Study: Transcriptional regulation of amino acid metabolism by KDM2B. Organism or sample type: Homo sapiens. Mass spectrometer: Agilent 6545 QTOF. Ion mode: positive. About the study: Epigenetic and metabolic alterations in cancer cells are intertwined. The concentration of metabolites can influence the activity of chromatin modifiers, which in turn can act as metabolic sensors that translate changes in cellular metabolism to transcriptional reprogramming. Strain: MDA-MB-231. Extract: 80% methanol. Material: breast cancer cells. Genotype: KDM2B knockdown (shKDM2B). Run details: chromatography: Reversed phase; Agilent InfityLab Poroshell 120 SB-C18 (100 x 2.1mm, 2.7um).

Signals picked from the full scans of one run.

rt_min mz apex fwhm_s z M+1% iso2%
12.38 257.2220 4.8e5 5 - - -
12.38 252.1302 2.2e5 5 - - -
12.40 197.1641 1.4e6 6 1 13 -
12.40 123.0803 2.9e5 22 - - -
12.41 475.2069 1.3e6 10 1 25 6
12.41 492.2335 7.2e5 11 1 24 -
12.41 520.2644 5.9e5 10 1 35 -
12.41 262.2370 4.3e5 4 1 14 -
12.41 323.0562 3.2e5 5 1 24 -
12.41 136.1117 2.6e5 7 - - -
12.41 166.9845 2.5e5 5 - - -
12.41 273.0750 1.8e5 5 - - -
12.43 249.1477 5.3e5 6 1 14 -
12.43 260.2213 3.6e5 5 - - -
12.43 229.1793 3.0e5 6 - - -
12.43 135.0802 2.8e5 10 - - -
12.43 151.1476 2.8e5 4 - - -
12.43 86.0969 1.8e5 8 - - -
12.44 215.1634 2.6e5 12 - - -
12.44 130.9626 1.8e5 14 - - -
12.46 259.2372 1.9e5 4 - - -
12.47 277.2481 4.0e5 5 - - -
12.47 214.1796 3.9e5 3 - - -
12.47 352.2216 2.0e5 4 - - -
12.47 94.0654 2.0e5 233 - - -
12.48 324.1909 5.1e5 5 - - -
12.48 307.1640 2.7e5 3 - - -
12.50 228.1953 3.2e5 6 - - -
12.51 270.1689 1.5e6 5 1 13 -
12.51 235.1320 1.4e6 20 - - -
12.51 718.9041 2.9e5 4 2 107 -
12.53 195.1009 6.5e5 6 - - -
12.53 183.1374 6.1e5 6 1 14 -
12.53 123.0803 2.6e5 4 - - -
12.55 335.1052 2.7e5 6 - - -
12.55 288.1950 2.4e5 44 - - -
12.55 436.2521 2.1e5 6 1 21 -
12.55 211.1688 1.9e5 29 - - -
12.57 323.1595 7.2e5 4 - - -
12.57 340.1862 3.9e5 5 1 15 -
12.57 420.3188 2.9e5 48 - - -
12.57 368.2167 2.1e5 5 - - -
12.58 332.2238 5.7e5 4 2 32 -
12.58 163.1326 2.6e5 31 - - -
12.58 663.4420 1.8e5 3 - - -
12.59 466.1998 2.8e5 4 1 27 -
12.60 253.1061 3.0e5 3 - - -
12.60 153.1271 2.8e5 87 - - -
12.60 136.0214 2.6e5 7 - - -
12.61 117.0911 3.4e5 6 - - -
12.62 265.1027 4.8e5 6 - - -
12.62 283.1533 2.5e5 6 - - -
12.63 249.1478 3.6e5 6 - - -
12.63 364.2316 1.8e5 9 - - -
12.65 225.1952 4.9e5 5 - - -
12.65 127.0731 2.0e5 17 - - -
12.65 270.2532 2.0e5 3 - - -
12.66 228.2312 1.7e5 5 - - -
12.67 185.1530 3.0e5 29 - - -
12.69 300.2161 1.4e6 5 1 16 -
12.69 298.1644 9.5e5 5 1 16 -
12.69 326.1953 3.2e5 4 1 23 -
12.69 195.1377 1.8e5 14 - - -
12.70 232.1538 1.8e5 3 - - -
12.72 270.2057 1.8e5 5 - - -
12.73 793.5056 3.1e5 5 1 42 -
12.74 381.2419 1.3e6 5 2 55 -
12.74 430.2587 4.4e5 6 2 44 -
12.74 573.3739 2.1e5 5 1 38 -
12.74 823.5142 1.8e5 4 - - -
12.75 441.7977 4.2e5 5 2 54 -
12.76 508.1922 2.7e5 8 - - -
12.77 479.3579 2.3e5 5 1 37 -
12.77 86.0969 2.0e5 13 - - -
12.77 217.1429 1.7e5 8 - - -
12.78 123.0803 2.9e5 14 - - -
12.80 131.1540 2.3e5 67 - - -
12.80 223.0629 1.9e5 17 - - -
12.81 211.1798 1.1e6 8 1 12 -
12.81 200.1638 3.8e5 8 - - -
12.81 500.1853 2.0e5 4 - - -
12.81 139.1113 1.9e5 23 - - -
12.81 130.9626 1.9e5 6 - - -
12.82 111.0805 2.4e5 139 - - -
12.82 121.1010 2.2e5 10 - - -
12.83 180.1744 1.5e6 4 - - -
12.83 331.2580 1.5e6 6 1 18 -
12.83 317.2793 8.9e5 5 1 19 -
12.83 181.1583 6.6e5 5 1 14 -
12.83 339.1355 6.5e5 5 1 21 -
12.83 298.1089 4.9e5 5 - - -
12.83 275.2322 3.9e5 6 - - -
12.83 209.1531 3.9e5 6 - - -
12.83 328.1418 3.6e5 5 - - -
12.83 541.2919 2.6e5 3 - - -
12.83 173.1320 2.6e5 4 - - -
12.83 124.1119 2.6e5 5 - - -
12.83 138.1275 2.3e5 5 - - -
12.83 329.1271 2.1e5 3 - - -
12.83 314.1626 1.9e5 4 - - -
